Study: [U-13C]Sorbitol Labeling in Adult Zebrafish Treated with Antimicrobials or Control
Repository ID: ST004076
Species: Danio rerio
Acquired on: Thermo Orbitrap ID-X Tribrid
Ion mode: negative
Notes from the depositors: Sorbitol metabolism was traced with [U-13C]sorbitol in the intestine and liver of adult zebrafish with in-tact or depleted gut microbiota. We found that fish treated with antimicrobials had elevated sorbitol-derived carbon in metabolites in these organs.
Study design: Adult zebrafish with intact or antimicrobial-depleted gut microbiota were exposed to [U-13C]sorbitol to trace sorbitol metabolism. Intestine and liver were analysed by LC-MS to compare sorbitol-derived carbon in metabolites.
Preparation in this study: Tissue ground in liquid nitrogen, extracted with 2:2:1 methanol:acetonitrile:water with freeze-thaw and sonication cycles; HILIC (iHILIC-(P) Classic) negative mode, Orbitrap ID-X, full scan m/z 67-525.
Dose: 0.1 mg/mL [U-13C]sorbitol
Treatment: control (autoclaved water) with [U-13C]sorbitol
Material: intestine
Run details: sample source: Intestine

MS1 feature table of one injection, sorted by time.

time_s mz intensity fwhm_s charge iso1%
85 264.127 4.7e4 6 - -
85 374.230 3.7e4 6 - -
85 368.130 3.3e4 4 - -
85 502.248 2.8e4 5 - -
85 279.242 1.8e4 5 - -
85 228.070 1.6e4 5 - -
85 169.087 1.2e4 6 - -
85 312.127 1.2e4 2 - -
85 315.065 1.1e4 5 - -
85 335.164 1.0e4 4 - -
85 119.038 1.0e4 4 - -
85 303.090 7.8e3 5 - -
85 117.019 6.5e3 4 - -
85 87.009 5.6e3 3 - -
86 274.112 6.9e4 5 1 18
86 511.273 4.3e4 6 1 33
86 230.997 1.4e4 7 - -
86 275.143 9.9e3 4 - -
86 325.165 9.1e3 4 - -
86 286.112 8.4e3 4 - -
86 233.154 7.7e3 4 - -
86 253.111 7.2e3 4 - -
86 404.203 4.6e3 3 - -
86 418.227 2.7e4 7 - -
86 213.149 2.6e4 5 - -
86 388.245 1.6e4 5 - -
86 417.214 1.4e4 4 - -
86 344.182 1.3e4 4 - -
86 247.118 1.2e4 4 - -
86 274.202 1.2e4 3 - -
86 445.230 1.0e4 3 - -
86 244.137 9.6e3 3 - -
86 302.129 8.3e3 4 - -
86 257.139 7.9e3 5 - -
86 265.181 6.7e3 3 - -
86 761.581 2.7e4 4 1 39
86 637.395 1.5e4 3 - -
86 799.597 1.1e4 5 - -
86 344.117 1.1e4 4 - -
86 189.077 9.5e3 3 - -
86 155.071 9.0e3 4 - -
86 171.066 8.7e3 3 - -
86 101.061 7.3e3 3 - -
87 336.185 4.1e4 3 - -
87 262.111 2.8e4 6 - -
87 349.188 2.0e4 5 - -
87 307.166 1.7e4 4 - -
87 183.139 1.5e4 3 - -
87 128.828 1.1e4 5 - -
87 112.052 1.0e4 3 - -
87 229.180 1.0e4 4 - -
87 422.141 1.0e4 3 - -
87 319.141 9.9e3 4 - -
87 243.196 8.9e3 3 - -
87 488.233 8.7e3 3 - -
87 372.166 8.2e3 6 - -
87 129.077 5.6e3 3 - -
87 129.079 5.2e3 3 - -
87 416.211 4.8e4 6 - -
87 404.240 1.6e4 4 - -
87 385.169 1.3e4 3 - -
87 423.203 1.2e4 9 - -
87 438.187 8.2e3 3 - -
87 217.003 7.9e3 6 - -
88 499.274 1.1e5 5 1 27
88 251.150 2.7e4 3 - -
88 201.113 2.2e4 4 - -
88 217.144 2.1e4 3 - -
88 445.267 1.0e4 2 - -
88 259.155 9.2e3 2 - -
88 79.957 7.8e3 9 - -
88 733.550 7.6e3 3 - -
88 205.159 6.1e3 4 - -
88 112.999 5.5e3 2 - -
88 250.111 6.0e4 3 - -
88 518.304 5.3e4 5 - -
88 272.096 4.9e4 3 - -
88 484.238 4.6e4 4 - -
88 394.227 4.3e4 3 1 22
88 103.040 3.9e4 6 - -
88 406.227 2.3e4 8 - -
88 296.096 1.9e4 4 - -
88 182.988 1.9e4 5 - -
88 402.195 1.3e4 4 - -
88 155.108 1.2e4 2 - -
89 390.196 1.3e5 5 - -
89 543.300 1.0e5 5 - -
89 356.171 8.8e4 7 - -
89 540.337 3.6e4 3 - -
89 481.236 3.4e4 3 - -
89 368.153 2.4e4 6 - -
89 458.222 1.2e5 4 - -
89 318.138 7.8e4 3 - -
89 316.122 6.9e4 2 - -
89 436.237 6.5e4 3 - -
89 427.179 5.8e4 3 - -
89 412.180 4.7e4 4 - -
89 582.378 4.7e4 5 - -
89 626.346 4.2e4 4 - -
89 437.267 3.5e4 4 - -
89 292.122 3.2e4 4 - -
89 336.149 1.1e5 4 1 23
89 332.117 6.2e4 3 - -
89 334.133 4.3e4 3 - -
89 306.138 4.3e4 4 - -
89 259.064 4.1e4 7 - -
89 476.232 3.7e4 4 - -
89 129.092 3.5e4 3 - -
90 290.107 9.6e4 4 - -
90 157.087 9.3e4 3 - -
90 243.171 6.8e4 4 - -
90 208.061 6.1e4 3 - -
90 524.279 5.4e4 3 - -
90 380.174 5.0e4 3 - -
90 408.206 4.5e4 4 - -
90 185.118 4.3e4 3 - -
90 277.156 3.8e4 3 - -
90 187.134 3.2e4 7 - -
90 73.029 3.2e4 5 - -
90 264.091 1.4e5 4 - -
90 527.269 1.3e5 4 1 33
90 436.283 1.1e5 4 1 22
90 466.293 8.5e4 3 - -
90 133.077 8.1e4 3 - -
90 476.278 7.8e4 3 - -
90 133.076 7.4e4 4 - -
90 580.362 7.1e4 4 - -
90 220.065 6.7e4 3 - -
90 260.060 5.9e4 3 - -
90 506.325 5.6e4 3 - -
90 404.174 4.7e4 4 - -
90 479.297 4.4e4 3 - -
90 447.311 4.3e4 3 - -
90 462.299 4.3e4 4 - -
90 241.144 4.2e4 4 - -
90 530.909 4.0e4 4 - -
90 79.956 3.2e4 4 - -
91 397.187 1.5e5 4 - -
91 478.294 1.3e5 4 1 23
91 386.164 7.2e4 4 - -
91 266.588 7.1e4 2 - -
91 262.075 7.0e4 3 - -
91 515.269 6.5e4 4 - -
91 132.951 6.1e4 3 - -
91 409.237 5.5e4 3 - -
91 546.319 5.2e4 4 - -
91 300.192 4.7e4 4 - -
91 512.267 4.1e4 2 - -
91 496.267 3.9e4 2 - -
91 325.129 2.7e4 3 - -
91 202.079 2.1e4 66 - -
91 173.118 6.0e4 5 - -
91 256.065 5.9e4 4 - -
91 406.190 4.6e4 4 - -
91 464.314 4.3e4 4 - -
91 350.164 3.9e4 4 - -
91 342.137 2.7e4 2 - -
91 459.225 2.6e4 2 - -
91 277.217 2.5e4 2 - -
91 278.106 2.5e4 2 - -
91 508.342 2.3e4 3 - -
91 330.138 2.0e4 2 - -
91 308.153 3.7e4 4 - -
91 330.203 3.7e4 4 - -
91 238.075 3.2e4 2 - -
91 159.102 3.2e4 2 - -
92 244.045 4.3e4 4 - -
92 229.156 3.3e4 4 - -
92 467.300 2.1e4 2 - -
92 517.313 1.2e4 2 - -
93 304.236 8.6e3 5 - -
93 613.303 2.9e4 4 - -
93 535.313 1.6e4 2 - -
93 115.076 1.2e4 2 - -
93 201.025 2.3e4 7 - -
93 239.129 1.5e4 11 - -
93 297.076 7.9e3 4 - -
93 302.172 7.6e3 2 - -
93 329.240 7.4e3 9 - -
94 123.902 1.6e4 17 - -
94 180.033 1.0e4 4 - -
94 234.080 1.3e5 5 1 8
94 201.124 9.3e3 3 - -
94 112.999 8.8e3 7 - -
94 68.996 7.5e3 2 - -
94 229.144 5.1e3 5 - -
94 147.030 4.8e3 3 - -
94 275.113 4.4e3 6 - -
95 174.956 2.7e4 7 - -
95 101.061 8.3e3 3 - -
95 161.082 7.3e3 14 - -
95 329.152 5.9e3 9 - -
95 231.123 5.8e3 3 - -
95 415.307 5.8e3 6 - -
95 217.003 8.1e4 13 - -
95 188.101 1.9e4 17 - -
95 96.970 1.4e4 7 - -
95 175.097 9.5e3 8 - -
95 125.900 7.2e3 4 - -
95 109.041 5.2e3 6 - -
95 307.264 4.4e3 7 - -
95 227.129 5.0e4 17 - -
95 318.167 7.7e3 4 - -
96 171.066 1.2e4 14 - -
96 180.033 7.3e3 13 - -
96 172.098 7.2e3 5 - -
96 568.362 4.2e3 5 - -
96 112.986 1.3e5 4 - -
96 155.071 9.6e3 13 - -
96 112.052 8.0e3 4 - -
96 111.020 6.4e3 11 - -
96 75.009 6.1e3 4 - -
96 116.035 5.7e3 5 - -
96 416.022 4.3e3 4 - -
97 532.312 1.4e4 5 - -
97 101.025 4.6e3 5 - -
97 130.059 4.4e3 10 - -
97 255.124 5.2e3 14 - -
97 215.092 4.4e3 9 - -
98 227.092 1.1e4 19 - -
98 147.030 7.8e3 14 - -
98 117.019 5.7e3 6 - -
98 177.040 5.1e3 3 - -
98 127.015 7.6e3 11 - -
98 88.041 4.2e3 3 - -
99 159.066 1.2e4 18 - -
99 532.340 5.1e3 4 - -
99 309.170 1.1e4 11 - -
99 141.020 9.2e3 6 - -
99 199.061 8.2e3 13 - -
100 132.868 6.8e3 3 - -
100 213.015 4.6e3 11 - -
100 391.021 4.2e3 6 - -
100 68.996 6.1e3 3 - -
100 138.020 5.0e3 3 - -
100 178.051 4.4e3 16 - -
100 116.929 4.0e3 7 - -
100 142.051 5.3e3 15 - -
100 156.998 4.5e3 8 - -
100 202.026 4.2e3 4 - -
100 122.025 4.1e3 7 - -
101 89.024 9.6e4 18 - -
102 131.071 1.5e4 18 - -
102 112.986 1.5e5 17 - -
102 129.056 1.1e5 8 - -
103 182.046 3.7e4 14 1 8
103 163.040 1.5e4 15 - -
103 101.025 4.7e3 5 - -
104 185.009 9.1e3 12 - -
105 141.019 1.1e4 9 - -
106 356.103 4.6e3 17 - -
107 119.037 3.8e4 14 - -
107 141.020 9.8e3 11 - -
107 175.061 2.5e4 12 - -
107 532.284 9.0e3 8 - -
109 115.040 1.0e4 5 - -
109 87.009 8.0e3 3 - -
111 130.087 2.4e4 32 - -
111 173.424 6.8e3 4 - -
111 116.072 1.3e4 25 - -
112 99.020 4.9e3 3 - -
113 415.307 6.8e3 5 - -
113 99.009 5.1e3 18 - -
113 236.105 4.7e3 6 - -
113 101.025 5.5e3 4 - -
113 127.001 4.0e3 7 - -
114 532.312 2.2e4 4 - -
114 531.370 8.2e3 2 - -
114 390.229 5.9e3 3 - -
114 199.134 5.4e3 3 - -
114 120.038 6.1e4 49 - -
114 233.154 8.3e3 7 - -
114 626.346 5.5e3 6 - -
114 109.041 4.9e3 7 - -
115 554.346 1.0e5 7 1 24
115 578.345 1.4e4 3 - -
115 580.362 1.3e4 5 - -
115 582.378 9.9e3 5 - -
115 508.341 5.9e3 4 - -
115 819.596 5.5e3 3 - -
115 480.309 1.2e5 25 1 26
115 444.188 6.9e3 3 - -
115 390.294 6.8e3 5 - -
115 437.288 4.6e3 3 - -
115 114.056 4.5e3 2 - -
115 274.112 4.2e3 2 - -
115 356.171 5.8e4 7 1 24
115 531.357 1.4e4 5 - -
115 464.314 9.9e3 8 - -
115 145.087 9.0e3 3 - -
115 517.300 6.4e3 4 - -
115 177.092 4.4e3 2 - -
115 834.529 4.2e3 4 - -
116 816.576 1.2e4 10 - -
116 242.176 8.9e3 6 - -
116 134.894 8.1e3 7 - -
116 329.152 7.8e3 7 - -
116 138.020 4.4e3 3 - -
116 479.297 8.9e3 6 - -
116 444.199 6.7e3 2 - -
116 113.061 6.6e3 7 - -
116 272.161 5.8e3 3 - -
116 82.041 4.3e3 3 - -
117 308.027 3.4e4 6 - -
117 94.980 3.2e4 11 - -
117 531.252 3.1e4 6 - -
117 258.000 1.9e4 4 - -
117 532.340 1.5e4 3 - -
117 180.033 1.2e4 2 - -
117 88.040 1.1e4 21 - -
117 605.407 9.1e3 5 - -
117 494.326 8.9e3 2 - -
117 414.196 8.8e3 5 - -
117 532.321 5.3e4 4 - -
117 539.323 1.4e4 4 - -
117 227.201 1.4e4 5 - -
117 241.144 1.2e4 10 - -
117 330.138 1.1e4 4 - -
117 147.946 6.0e3 5 - -
117 885.550 5.8e3 4 - -
118 532.326 8.4e4 4 - -
118 96.969 7.5e4 9 - -
118 100.933 2.2e4 11 - -
118 378.232 1.7e4 11 - -
118 298.112 1.6e4 8 - -
118 514.308 1.5e4 5 - -
118 250.075 1.3e4 9 - -
118 185.118 9.9e3 7 - -
118 277.156 9.1e3 5 - -
118 228.132 6.0e3 3 - -
118 132.924 5.7e3 3 - -
118 85.999 5.4e3 5 - -
118 234.080 9.5e4 13 - -
118 175.061 2.6e4 9 - -
118 535.312 1.5e4 3 - -
118 175.097 8.6e3 5 - -
118 304.122 8.5e3 10 - -
118 189.113 7.8e3 6 - -
118 157.050 8.8e4 7 1 11
118 531.364 1.8e4 5 - -
118 129.092 1.7e4 3 - -
118 531.230 1.6e4 7 - -
118 174.956 1.5e4 4 - -
118 350.164 1.4e4 16 - -
118 539.324 1.3e4 5 - -
118 116.072 1.3e4 18 - -
118 295.191 1.3e4 17 - -
118 221.154 7.7e3 7 - -
118 396.348 7.6e3 4 - -
118 191.108 7.4e3 5 - -
118 372.185 6.7e3 4 - -
118 102.056 6.6e3 5 - -
118 117.019 6.1e3 3 - -
119 217.003 6.5e4 20 - -
119 524.300 5.2e4 17 1 36
119 227.092 1.2e4 2 - -
119 341.085 1.2e4 16 - -
119 531.744 9.3e3 2 - -
119 361.151 8.9e3 5 - -
119 348.148 8.4e3 13 - -
119 308.117 8.2e3 5 - -
119 438.194 7.3e3 6 - -
119 345.156 6.8e3 4 - -
119 180.030 2.2e4 3 - -
119 121.029 1.6e4 20 - -
119 231.135 1.5e4 7 - -
119 274.111 1.4e4 8 - -
119 384.185 1.3e4 8 - -
119 524.277 1.0e4 7 - -
119 80.917 8.3e3 3 - -
119 124.040 8.3e3 3 - -
119 96.960 7.8e3 4 - -
120 130.944 2.0e4 5 - -
120 246.080 1.9e4 10 - -
120 546.319 1.3e4 5 - -
120 291.156 9.0e3 8 - -
120 340.203 8.3e3 3 - -
120 257.069 7.5e3 3 - -
120 238.075 2.9e4 16 - -
120 518.288 2.7e4 17 - -
120 163.040 2.4e4 6 - -
120 156.001 2.2e4 21 - -
120 242.057 2.1e4 10 - -
120 380.175 2.0e4 10 - -
120 156.998 1.6e4 5 - -
120 499.273 1.6e4 12 - -
120 531.374 1.4e4 9 - -
120 531.693 1.4e4 12 - -
120 330.203 1.3e4 10 - -
120 517.300 9.5e3 5 - -
120 241.217 9.2e3 9 - -
120 326.143 5.6e3 2 - -
120 532.325 8.4e4 4 - -
120 266.588 5.2e4 3 - -
120 532.272 2.7e4 4 - -
120 115.040 2.2e4 7 - -
120 454.227 1.9e4 6 - -
120 185.082 1.9e4 22 - -
120 403.100 1.3e4 11 - -
120 243.171 1.3e4 11 - -
